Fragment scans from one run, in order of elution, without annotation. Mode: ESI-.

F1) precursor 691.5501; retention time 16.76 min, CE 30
| m/z | rel. int. |
|---|---|
| 129.6664 | 85 |
| 181.0791 | 92 |
| 385.9860 | 100 |
| 472.3770 | 100 |

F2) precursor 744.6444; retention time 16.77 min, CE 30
| m/z | rel. int. |
|---|---|
| 281.2485 | 100 |
| 282.2522 | 8 |
| 462.3348 | 5 |
| 480.3449 | 10 |

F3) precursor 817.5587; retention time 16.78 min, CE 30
| m/z | rel. int. |
|---|---|
| 152.8555 | 4 |
| 152.9962 | 8 |
| 163.9074 | 4 |
| 281.2482 | 39 |
| 283.2642 | 100 |
| 284.2703 | 5 |
| 730.3828 | 5 |
| 757.5449 | 8 |
| 817.5628 | 21 |

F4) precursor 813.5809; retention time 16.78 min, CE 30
| m/z | rel. int. |
|---|---|
| 281.2485 | 100 |
| 282.2520 | 60 |
| 282.2910 | 3 |
| 283.2558 | 3 |
| 448.3250 | 4 |
| 449.3222 | 2 |
| 466.3308 | 6 |
| 467.3362 | 7 |
| 730.5762 | 3 |
| 731.5792 | 43 |
| 732.5811 | 6 |

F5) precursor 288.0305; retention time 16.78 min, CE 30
| m/z | rel. int. |
|---|---|
| 59.0138 | 100 |
| 185.9634 | 5 |
| 203.9727 | 13 |
| 227.9734 | 17 |
| 228.9796 | 6 |

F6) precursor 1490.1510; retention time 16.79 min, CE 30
| m/z | rel. int. |
|---|---|
| 196.0386 | 5 |
| 267.2329 | 89 |
| 267.2659 | 5 |
| 268.2371 | 6 |
| 281.2485 | 100 |
| 281.2861 | 6 |
| 282.2538 | 13 |
| 283.2644 | 24 |
| 295.2639 | 91 |
| 296.2678 | 7 |
| 311.2955 | 31 |
| 466.3330 | 7 |
| 508.3425 | 5 |
| 581.6310 | 5 |
| 730.5761 | 36 |
| 731.5868 | 8 |
| 758.5682 | 53 |
| 759.5792 | 10 |

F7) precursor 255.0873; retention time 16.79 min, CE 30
| m/z | rel. int. |
|---|---|
| 239.7654 | 100 |

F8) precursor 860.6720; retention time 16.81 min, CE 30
| m/z | rel. int. |
|---|---|
| 101.0248 | 9 |
| 168.0437 | 35 |
| 215.2375 | 8 |
| 231.0301 | 8 |
| 465.5601 | 8 |
| 621.5887 | 10 |
| 801.6521 | 100 |
| 802.6459 | 15 |

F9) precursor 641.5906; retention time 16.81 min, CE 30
| m/z | rel. int. |
|---|---|
| 94.9967 | 13 |
| 155.0133 | 9 |
| 356.3269 | 15 |
| 641.5943 | 100 |

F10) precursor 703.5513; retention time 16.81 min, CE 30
| m/z | rel. int. |
|---|---|
| 78.1136 | 4 |
| 250.1724 | 4 |
| 255.2328 | 100 |
| 255.2656 | 7 |
| 344.3610 | 3 |
| 356.2632 | 4 |
| 448.3178 | 7 |
| 466.3321 | 10 |

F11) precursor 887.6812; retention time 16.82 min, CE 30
| m/z | rel. int. |
|---|---|
| 113.0625 | 55 |
| 281.2513 | 100 |
| 447.2445 | 60 |
| 734.0040 | 71 |
| 791.8192 | 71 |

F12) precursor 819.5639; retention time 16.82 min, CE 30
| m/z | rel. int. |
|---|---|
| 125.9207 | 46 |
| 130.0237 | 51 |
| 254.8011 | 47 |
| 269.2486 | 100 |
| 484.5064 | 55 |

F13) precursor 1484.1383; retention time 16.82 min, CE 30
| m/z | rel. int. |
|---|---|
| 171.9228 | 2 |
| 242.2424 | 3 |
| 281.2094 | 5 |
| 281.2486 | 100 |
| 282.2524 | 9 |
| 420.2637 | 3 |
| 448.3221 | 4 |
| 466.3329 | 9 |
| 466.7553 | 2 |
| 482.2114 | 2 |
| 730.5743 | 41 |
| 731.5721 | 6 |
| 809.7808 | 3 |
| 924.6046 | 3 |
| 1310.2139 | 3 |

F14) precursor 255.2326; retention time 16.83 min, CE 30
| m/z | rel. int. |
|---|---|
| 87.0086 | 1 |
| 255.2325 | 100 |

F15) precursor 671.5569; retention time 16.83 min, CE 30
| m/z | rel. int. |
|---|---|
| 77.1673 | 78 |
| 146.9116 | 60 |
| 552.5826 | 66 |
| 611.5727 | 100 |

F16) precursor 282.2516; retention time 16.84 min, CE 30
| m/z | rel. int. |
|---|---|
| 103.9323 | 9 |
| 144.1862 | 9 |
| 146.9754 | 8 |
| 174.7952 | 8 |
| 282.2517 | 100 |

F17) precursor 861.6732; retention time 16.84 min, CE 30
| m/z | rel. int. |
|---|---|
| 168.0428 | 54 |
| 679.2993 | 9 |
| 787.6281 | 10 |
| 801.6522 | 100 |
| 802.6578 | 15 |

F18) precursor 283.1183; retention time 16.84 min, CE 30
| m/z | rel. int. |
|---|---|
| 282.2514 | 2 |
| 283.1954 | 2 |
| 283.2641 | 100 |

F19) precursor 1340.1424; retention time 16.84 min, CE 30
| m/z | rel. int. |
|---|---|
| 140.9517 | 10 |
| 281.2491 | 100 |
| 388.7606 | 11 |
| 466.3321 | 13 |
| 730.5780 | 42 |
| 739.2979 | 10 |
| 1183.5940 | 13 |
| 1274.0717 | 10 |

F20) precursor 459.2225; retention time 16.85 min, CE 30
| m/z | rel. int. |
|---|---|
| 51.1094 | 30 |
| 52.8816 | 26 |
| 59.0139 | 100 |
| 82.0521 | 29 |
| 116.2668 | 25 |
| 459.2283 | 70 |

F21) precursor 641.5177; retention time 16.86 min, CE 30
| m/z | rel. int. |
|---|---|
| 94.9970 | 100 |
| 193.0445 | 68 |
| 295.9749 | 55 |

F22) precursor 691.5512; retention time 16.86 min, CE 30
| m/z | rel. int. |
|---|---|
| 110.9538 | 100 |
| 207.1306 | 82 |
| 325.3122 | 95 |
| 481.6525 | 86 |

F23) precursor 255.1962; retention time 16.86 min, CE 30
| m/z | rel. int. |
|---|---|
| 87.0090 | 5 |
| 255.1969 | 100 |

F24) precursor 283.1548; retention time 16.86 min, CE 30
| m/z | rel. int. |
|---|---|
| 283.1567 | 1 |
| 283.1958 | 2 |
| 283.2641 | 100 |

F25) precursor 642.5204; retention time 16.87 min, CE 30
| m/z | rel. int. |
|---|---|
| 91.9193 | 100 |
| 91.9555 | 100 |
| 148.8110 | 80 |
| 376.1110 | 89 |
| 442.1491 | 100 |

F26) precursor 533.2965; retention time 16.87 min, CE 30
| m/z | rel. int. |
|---|---|
| 57.0347 | 45 |
| 59.0138 | 100 |
| 61.9879 | 36 |
| 70.9481 | 43 |
| 99.0450 | 58 |
| 333.7355 | 37 |

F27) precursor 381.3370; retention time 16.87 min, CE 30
| m/z | rel. int. |
|---|---|
| 249.9396 | 22 |
| 262.1689 | 23 |
| 280.9323 | 24 |
| 334.2756 | 27 |
| 381.3380 | 100 |

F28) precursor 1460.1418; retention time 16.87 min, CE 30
| m/z | rel. int. |
|---|---|
| 200.0705 | 12 |
| 267.2338 | 36 |
| 281.2480 | 100 |
| 468.5494 | 10 |
| 683.5388 | 11 |
| 728.5637 | 32 |
| 730.5834 | 14 |
| 752.9758 | 11 |

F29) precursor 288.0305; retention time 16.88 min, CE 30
| m/z | rel. int. |
|---|---|
| 59.0138 | 100 |
| 185.9617 | 6 |
| 203.9734 | 12 |
| 227.9732 | 15 |
| 228.9803 | 5 |

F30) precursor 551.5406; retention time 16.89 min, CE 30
| m/z | rel. int. |
|---|---|
| 59.0135 | 2 |
| 61.9881 | 2 |
| 87.0079 | 1 |
| 97.0662 | 2 |
| 453.6867 | 2 |
| 551.5416 | 100 |

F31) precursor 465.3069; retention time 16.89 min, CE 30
| m/z | rel. int. |
|---|---|
| 59.0137 | 100 |
| 99.0442 | 11 |
| 190.1687 | 10 |
| 405.2859 | 30 |

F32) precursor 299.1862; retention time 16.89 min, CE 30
| m/z | rel. int. |
|---|---|
| 59.0139 | 100 |
| 87.0088 | 60 |
| 217.0029 | 59 |
| 239.1569 | 31 |

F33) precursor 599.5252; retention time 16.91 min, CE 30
| m/z | rel. int. |
|---|---|
| 74.8103 | 88 |
| 235.1351 | 97 |
| 487.7250 | 100 |

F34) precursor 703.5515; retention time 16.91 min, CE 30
| m/z | rel. int. |
|---|---|
| 237.1091 | 42 |
| 255.2325 | 100 |
| 294.6869 | 46 |
| 462.3543 | 42 |
| 518.9416 | 40 |
| 603.0271 | 47 |

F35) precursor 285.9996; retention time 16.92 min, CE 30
| m/z | rel. int. |
|---|---|
| 59.0138 | 100 |
| 86.9214 | 20 |
| 194.1009 | 18 |

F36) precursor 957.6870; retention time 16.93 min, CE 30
| m/z | rel. int. |
|---|---|
| 141.0169 | 100 |
| 162.0829 | 5 |
| 168.0430 | 9 |
| 210.9035 | 5 |
| 281.2477 | 8 |
| 287.7318 | 5 |
| 469.4226 | 5 |
| 730.5689 | 6 |
| 801.6432 | 31 |

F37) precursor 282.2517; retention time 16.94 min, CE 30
| m/z | rel. int. |
|---|---|
| 99.0459 | 7 |
| 112.9599 | 7 |
| 146.8842 | 6 |
| 154.9161 | 6 |
| 282.2518 | 100 |

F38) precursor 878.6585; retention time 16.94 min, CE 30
| m/z | rel. int. |
|---|---|
| 168.0430 | 43 |
| 277.2180 | 11 |
| 303.8246 | 9 |
| 801.6450 | 25 |
| 802.6658 | 13 |
| 803.6530 | 36 |
| 804.6619 | 100 |
| 805.6682 | 10 |

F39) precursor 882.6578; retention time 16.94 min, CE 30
| m/z | rel. int. |
|---|---|
| 281.2089 | 3 |
| 281.2487 | 100 |
| 282.2527 | 7 |
| 403.2641 | 4 |
| 446.3055 | 3 |
| 464.3158 | 4 |
| 728.5592 | 16 |
| 838.6404 | 4 |
| 860.2009 | 2 |
| 882.6688 | 10 |

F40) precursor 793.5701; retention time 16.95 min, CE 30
| m/z | rel. int. |
|---|---|
| 100.9336 | 34 |
| 110.0226 | 32 |
| 173.1867 | 36 |
| 281.2508 | 100 |
| 492.4275 | 30 |

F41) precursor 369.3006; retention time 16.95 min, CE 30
| m/z | rel. int. |
|---|---|
| 58.9799 | 27 |
| 59.0140 | 56 |
| 87.9331 | 26 |
| 342.8333 | 26 |
| 369.2959 | 100 |

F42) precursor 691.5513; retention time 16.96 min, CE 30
| m/z | rel. int. |
|---|---|
| 79.5123 | 100 |
| 152.3312 | 94 |
| 198.1772 | 86 |

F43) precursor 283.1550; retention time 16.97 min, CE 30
| m/z | rel. int. |
|---|---|
| 59.0138 | 77 |
| 283.1552 | 100 |

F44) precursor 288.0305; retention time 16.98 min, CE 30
| m/z | rel. int. |
|---|---|
| 59.0138 | 100 |
| 185.9636 | 5 |
| 203.9728 | 10 |
| 227.9725 | 13 |
| 228.9809 | 4 |

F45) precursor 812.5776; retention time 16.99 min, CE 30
| m/z | rel. int. |
|---|---|
| 254.0270 | 5 |
| 267.2342 | 6 |
| 281.2489 | 100 |
| 281.2857 | 7 |
| 295.2640 | 26 |
| 605.6433 | 5 |
| 615.7237 | 5 |
| 681.9807 | 4 |
| 712.7000 | 4 |
| 730.5746 | 40 |

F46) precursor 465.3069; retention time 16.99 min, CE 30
| m/z | rel. int. |
|---|---|
| 59.0139 | 100 |
| 83.0968 | 11 |
| 89.1013 | 13 |
| 405.2866 | 46 |

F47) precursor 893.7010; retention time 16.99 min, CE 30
| m/z | rel. int. |
|---|---|
| 180.0131 | 41 |
| 281.2499 | 71 |
| 690.9827 | 47 |
| 730.5643 | 62 |
| 819.6594 | 80 |
| 833.6802 | 100 |

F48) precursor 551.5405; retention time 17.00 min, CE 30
| m/z | rel. int. |
|---|---|
| 59.0137 | 36 |
| 61.9883 | 69 |
| 107.0900 | 36 |
| 143.1545 | 33 |
| 255.2173 | 31 |
| 383.4169 | 34 |
| 402.9156 | 39 |
| 409.7668 | 35 |
| 504.0066 | 39 |
| 551.5410 | 100 |

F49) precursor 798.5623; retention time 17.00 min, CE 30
| m/z | rel. int. |
|---|---|
| 89.0243 | 4 |
| 119.0343 | 4 |
| 221.9986 | 3 |
| 269.2482 | 100 |
| 281.2482 | 9 |
| 309.2795 | 16 |
| 446.3060 | 7 |
| 464.3164 | 10 |
| 546.1361 | 3 |
| 626.4937 | 3 |
| 636.5909 | 4 |
| 716.5629 | 24 |
| 717.5620 | 4 |

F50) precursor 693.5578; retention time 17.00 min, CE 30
| m/z | rel. int. |
|---|---|
| 78.2808 | 46 |
| 113.8223 | 69 |
| 293.4580 | 53 |
| 447.6549 | 50 |
| 634.5809 | 100 |

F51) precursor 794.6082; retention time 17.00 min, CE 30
| m/z | rel. int. |
|---|---|
| 253.7896 | 5 |
| 382.9547 | 5 |
| 447.1769 | 5 |
| 794.6099 | 100 |

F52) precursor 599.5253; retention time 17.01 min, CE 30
| m/z | rel. int. |
|---|---|
| 110.1872 | 100 |
| 130.5145 | 90 |
| 376.1474 | 88 |

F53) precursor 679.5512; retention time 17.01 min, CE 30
| m/z | rel. int. |
|---|---|
| 121.8389 | 84 |
| 189.2086 | 78 |
| 193.2302 | 77 |
| 212.9648 | 87 |
| 526.9109 | 83 |
| 579.0947 | 100 |

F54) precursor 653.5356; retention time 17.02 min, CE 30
| m/z | rel. int. |
|---|---|
| 142.9908 | 86 |
| 221.3862 | 73 |
| 234.7540 | 91 |
| 245.3338 | 85 |
| 651.2730 | 100 |

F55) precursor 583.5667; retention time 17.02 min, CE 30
| m/z | rel. int. |
|---|---|
| 61.9884 | 100 |
| 70.2585 | 72 |
| 74.4695 | 77 |
| 75.7756 | 73 |
| 120.6694 | 68 |
| 122.2463 | 67 |

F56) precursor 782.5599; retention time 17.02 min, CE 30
| m/z | rel. int. |
|---|---|
| 100.9334 | 91 |
| 129.4809 | 16 |
| 136.5677 | 16 |
| 158.9750 | 100 |
| 167.2863 | 16 |
| 178.3262 | 15 |
| 265.6028 | 16 |
| 307.2646 | 43 |

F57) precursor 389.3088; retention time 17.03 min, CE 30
| m/z | rel. int. |
|---|---|
| 57.0346 | 2 |
| 59.0138 | 100 |
| 329.1567 | 2 |

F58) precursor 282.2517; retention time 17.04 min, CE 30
| m/z | rel. int. |
|---|---|
| 57.0346 | 8 |
| 77.0870 | 8 |
| 137.9776 | 7 |
| 230.0607 | 8 |
| 282.2520 | 100 |

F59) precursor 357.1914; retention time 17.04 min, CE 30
| m/z | rel. int. |
|---|---|
| 59.0138 | 100 |
| 87.0086 | 57 |
| 143.0705 | 39 |
| 357.1890 | 67 |

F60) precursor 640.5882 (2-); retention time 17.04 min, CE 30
| m/z | rel. int. |
|---|---|
| 336.3287 | 4 |
| 350.3447 | 2 |
| 364.3611 | 4 |
| 532.5544 | 3 |
| 548.5406 | 3 |
| 580.4487 | 3 |
| 580.5673 | 100 |
| 581.5726 | 16 |

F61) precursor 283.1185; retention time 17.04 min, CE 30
| m/z | rel. int. |
|---|---|
| 201.0249 | 100 |

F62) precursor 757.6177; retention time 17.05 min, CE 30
| m/z | rel. int. |
|---|---|
| 281.2477 | 6 |
| 282.2523 | 3 |
| 293.2490 | 2 |
| 295.2639 | 15 |
| 296.2682 | 10 |
| 307.2641 | 100 |
| 308.2676 | 87 |
| 309.2699 | 4 |
| 448.3181 | 4 |
| 449.3246 | 4 |
| 466.3305 | 7 |
| 467.3333 | 9 |

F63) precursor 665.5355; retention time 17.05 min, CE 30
| m/z | rel. int. |
|---|---|
| 70.0305 | 89 |
| 226.1790 | 100 |
| 261.2553 | 86 |
| 384.6992 | 90 |

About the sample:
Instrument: Thermo Orbitrap ID-X Tribrid
Method: negative mode lipidomics, C18
Run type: pooled QC
Sample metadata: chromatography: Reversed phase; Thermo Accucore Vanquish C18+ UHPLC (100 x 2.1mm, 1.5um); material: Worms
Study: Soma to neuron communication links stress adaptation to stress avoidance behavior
